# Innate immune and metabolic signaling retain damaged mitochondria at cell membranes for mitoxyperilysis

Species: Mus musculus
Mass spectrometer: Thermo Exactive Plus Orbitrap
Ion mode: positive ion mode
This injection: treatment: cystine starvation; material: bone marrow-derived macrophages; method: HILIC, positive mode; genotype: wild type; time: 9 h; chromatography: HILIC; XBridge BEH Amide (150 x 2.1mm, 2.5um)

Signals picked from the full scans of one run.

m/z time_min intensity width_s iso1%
208.8907 15.21 9.2e5 7 -
832.5258 15.21 8.1e5 7 -
826.5346 15.21 8.1e5 7 -
658.6508 15.21 8.0e5 7 -
716.6090 15.21 7.9e5 7 -
121.9743 15.21 6.8e5 23 -
774.5664 15.21 6.8e5 7 -
382.7658 15.21 6.5e5 7 -
297.0814 15.21 6.0e5 7 -
708.6203 15.21 5.8e5 7 -
402.7726 15.21 5.7e5 11 -
185.0478 15.21 4.9e5 31 -
324.8072 15.21 4.8e5 7 -
266.8490 15.21 4.6e5 7 -
281.8679 15.21 4.2e5 7 -
264.8519 15.21 3.4e5 7 -
606.8796 15.25 2.8e6 7 -
232.9349 15.25 2.4e6 9 -
306.9059 15.25 2.1e6 7 -
90.9766 15.25 1.3e6 22 -
244.0788 15.25 7.5e5 11 -
338.1077 15.25 7.0e5 9 -
316.1259 15.25 5.3e5 9 -
287.9804 15.25 5.3e5 16 -
336.9116 15.25 3.9e5 11 -
289.9757 15.25 2.6e5 16 -
172.9796 15.29 1.7e6 18 -
155.9741 15.29 1.4e6 38 -
558.9494 15.29 1.3e6 7 -
476.9468 15.29 1.2e6 7 -
640.9517 15.29 8.8e5 9 -
276.0246 15.29 7.1e5 13 -
135.0027 15.29 7.0e5 20 -
177.9908 15.29 7.0e5 20 -
277.1129 15.29 6.8e5 13 -
634.9167 15.29 5.2e5 7 -
340.0709 15.29 4.1e5 36 -
333.9831 15.29 3.5e5 7 -
369.9832 15.29 3.1e5 7 -
247.0040 15.29 3.1e5 18 -
500.9915 15.33 3.1e6 20 14
582.9940 15.33 2.1e6 20 -
336.9850 15.33 1.7e6 22 -
746.9992 15.33 1.3e6 20 -
360.9561 15.33 1.3e6 25 -
604.0368 15.33 1.2e6 13 -
522.0340 15.33 1.1e6 11 -
819.4750 15.33 1.1e6 7 -
440.0307 15.33 1.0e6 11 -
299.0082 15.33 8.9e5 18 -
268.8809 15.33 6.4e5 27 -
860.4749 15.33 6.1e5 11 -
768.0407 15.33 5.1e5 9 -
213.1458 15.33 4.5e5 49 -
779.9697 15.33 4.5e5 9 -
656.4683 15.33 3.6e5 11 -
257.1718 15.33 3.2e5 29 -
208.1905 15.33 3.0e5 22 -
100.1119 15.33 2.9e5 13 -
186.9278 15.33 2.8e5 50 -
748.9912 15.36 3.3e6 18 41
203.0525 15.36 3.0e6 18 -
707.9907 15.36 2.9e6 13 44
666.9900 15.36 2.1e6 16 35
74.0964 15.36 2.1e6 34 9
664.9967 15.36 1.7e6 20 19
831.4971 15.36 1.7e6 16 100
790.4950 15.36 1.5e6 16 108
625.9881 15.36 1.3e6 16 45
144.9821 15.36 8.3e5 49 -
667.4920 15.36 7.3e5 16 101
584.9873 15.36 5.9e5 13 -
152.9484 15.36 4.7e5 22 -
113.1072 15.36 4.6e5 34 -
543.9858 15.36 4.4e5 11 -
284.9928 15.36 3.0e5 13 -
754.0052 15.36 2.9e5 16 -
877.0096 15.36 2.8e5 16 -
545.0182 15.36 2.7e5 9 -
104.1069 15.40 1.5e6 9 -
872.4974 15.40 1.5e6 16 86
749.4931 15.40 1.1e6 18 119
829.0020 15.40 1.0e6 20 -
269.1137 15.40 7.2e5 27 -
372.1107 15.40 7.2e5 9 -
176.0657 15.40 6.8e5 22 -
836.0078 15.40 4.7e5 14 -
105.0204 15.40 4.4e5 40 -
227.1250 15.40 3.0e5 74 -
187.0621 15.40 2.9e5 27 -
274.1054 15.40 2.7e5 16 -
84.1235 15.40 2.3e5 9 -
843.5178 15.44 2.8e6 16 16
802.5174 15.44 2.7e6 16 14
795.0072 15.44 5.6e5 14 -
638.5122 15.44 5.3e5 14 -
146.9802 15.44 4.5e5 25 -
713.0045 15.44 4.0e5 9 -
354.0081 15.44 3.3e5 11 -
271.1872 15.44 2.8e5 70 -
90.6390 15.44 2.5e5 31 -
795.5088 15.44 2.4e5 14 -
271.9723 15.44 2.2e5 16 -
207.0989 15.44 2.1e5 38 -
204.1228 15.48 2.8e6 9 -
233.0868 15.48 2.6e6 11 -
167.0314 15.48 2.4e6 11 -
315.0896 15.48 2.2e6 9 -
638.0106 15.48 2.0e6 16 -
761.5153 15.48 2.0e6 16 -
397.0925 15.48 1.5e6 9 -
390.1102 15.48 1.4e6 9 -
479.0957 15.48 1.2e6 9 -
472.1137 15.48 1.2e6 9 -
561.0984 15.48 1.1e6 9 -
679.5129 15.48 9.8e5 16 -
643.1010 15.48 9.6e5 9 -
442.9591 15.48 8.2e5 54 -
554.1161 15.48 5.8e5 9 -
709.4923 15.48 4.6e5 7 -
195.0990 15.48 4.2e5 74 -
239.1613 15.48 3.0e5 65 -
293.2443 15.48 2.8e5 31 -
128.9534 15.48 2.6e5 18 -
585.9860 15.48 2.6e5 16 -
636.9738 15.48 2.6e5 11 -
263.0974 15.51 3.1e6 9 -
241.1155 15.51 3.1e6 9 -
345.1000 15.51 2.7e6 9 -
425.2137 15.51 1.8e6 180 -
427.1032 15.51 1.4e6 9 -
591.1091 15.51 1.2e6 9 -
509.1064 15.51 1.0e6 9 -
436.0113 15.51 5.3e5 25 -
219.1335 15.51 5.0e5 9 -
283.0136 15.51 3.5e5 40 -
292.9589 15.51 2.8e5 25 -
365.1650 15.51 2.5e5 20 -
584.0204 15.51 2.2e5 9 -
830.5446 15.55 1.5e6 9 -
193.1310 15.55 1.3e6 178 -
871.5451 15.55 1.3e6 9 -
789.5425 15.55 1.0e6 13 -
629.1213 15.55 9.8e5 13 -
748.5408 15.55 8.0e5 11 -
302.0110 15.55 7.7e5 11 -
740.0429 15.55 7.5e5 18 -
548.0208 15.55 7.0e5 11 -
630.0226 15.55 6.8e5 11 -
750.5275 15.55 6.2e5 16 -
384.0141 15.55 5.7e5 9 -
256.0086 15.55 5.6e5 13 -
493.1114 15.55 5.6e5 9 -
466.0171 15.55 5.1e5 13 -
832.5312 15.55 4.2e5 9 -
712.0249 15.55 4.0e5 13 -
709.5270 15.55 3.7e5 13 -
181.0834 15.55 3.5e5 54 -
193.0834 15.55 2.8e5 27 -
668.5268 15.55 2.7e5 20 -
366.1491 15.55 2.3e5 14 -
383.1132 15.59 2.5e6 11 -
104.1069 15.59 2.2e6 13 -
308.0473 15.59 2.1e6 18 -
494.0357 15.59 1.8e6 18 21
636.0587 15.59 1.5e6 18 -
472.0536 15.59 1.5e6 18 -
247.1024 15.59 1.4e6 11 -
248.0264 15.59 1.3e6 18 -
225.1207 15.59 1.2e6 9 -
329.1052 15.59 9.1e5 22 -
412.0323 15.59 8.6e5 11 -
658.0409 15.59 8.2e5 13 -
822.0431 15.59 8.2e5 13 -
118.0861 15.59 7.5e5 13 -
554.0560 15.59 7.3e5 18 -
411.1080 15.59 6.5e5 13 -
718.0609 15.59 6.4e5 16 -
465.1164 15.59 5.8e5 11 -
72.0808 15.59 5.2e5 18 -
666.5401 15.59 4.8e5 11 -
791.5297 15.59 4.6e5 25 -
104.9637 15.59 4.1e5 33 -
313.0660 15.59 3.6e5 9 -
312.0398 15.59 2.9e5 11 -
781.5397 15.59 2.8e5 11 -
576.0378 15.59 2.6e5 13 -
377.0611 15.59 2.5e5 13 -
167.1542 15.59 2.3e5 27 -
719.0600 15.62 2.2e6 9 -
702.0504 15.62 1.8e6 9 -
801.0629 15.62 1.7e6 9 -
719.9609 15.62 1.4e6 11 -
784.0534 15.62 9.5e5 13 -
883.0653 15.62 9.3e5 9 -
826.5095 15.62 8.5e5 9 -
876.0140 15.62 8.4e5 13 -
701.0517 15.62 7.5e5 13 -
91.6223 15.62 5.7e5 13 -
619.0495 15.62 5.5e5 13 -
